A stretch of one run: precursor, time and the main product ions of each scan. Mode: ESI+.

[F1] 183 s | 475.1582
# Vs (above 60% of base peak)
475.1580
# S (25-60%)
70.0656
# M (5-25%)
279.1342, 291.7438, 445.1488

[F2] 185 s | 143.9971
# Vs (above 60% of base peak)
84.9599, 122.0194
# S (25-60%)
120.0238
# M (5-25%)
97.0077, 102.9704, 120.9807, 121.9663
# W (below 5%)
56.9654, 78.9973, 102.0132, 104.0088, 134.0125

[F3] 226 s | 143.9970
# Vs (above 60% of base peak)
84.9599, 122.0194
# S (25-60%)
120.0237
# M (5-25%)
97.0077, 102.9703, 121.9663
# W (below 5%)
56.9653, 78.9973, 79.0182, 102.0129, 104.0089, 116.0021, 120.9812

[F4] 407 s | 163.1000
# Vs (above 60% of base peak)
113.9639
# S (25-60%)
72.9375, 131.9745, 163.0979
# M (5-25%)
90.9479, 105.0336
# W (below 5%)
71.9296, 100.0243, 154.9904

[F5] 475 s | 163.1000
# Vs (above 60% of base peak)
113.9638, 163.0980
# S (25-60%)
72.9375, 131.9744
# M (5-25%)
90.9478
# W (below 5%)
71.9297, 108.9585, 112.9668, 122.0714, 123.0793, 133.9535, 154.9906

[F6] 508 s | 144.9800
# Vs (above 60% of base peak)
121.9664
# M (5-25%)
62.9296, 103.9557, 144.9824

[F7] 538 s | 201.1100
# Vs (above 60% of base peak)
67.0996, 74.0966, 161.0953

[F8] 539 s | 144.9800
# Vs (above 60% of base peak)
121.9664
# M (5-25%)
62.9296, 103.9557, 144.9824

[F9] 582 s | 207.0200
# Vs (above 60% of base peak)
115.9643
# S (25-60%)
133.9749
# M (5-25%)
165.9911, 184.0021
# W (below 5%)
116.9722, 156.9911, 165.1139

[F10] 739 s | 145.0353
# Vs (above 60% of base peak)
122.0194
# S (25-60%)
121.9663
# M (5-25%)
62.9295, 84.9599, 97.0077
# W (below 5%)
103.9556, 104.0087, 118.9678, 145.0357

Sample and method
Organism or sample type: Homo sapiens
MS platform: Q Exactive
Extract: 80% methanol
Time: 12:00 h
Material: saliva
Title: SEED - Saliva Dataset
Tags: saliva, human, SEED
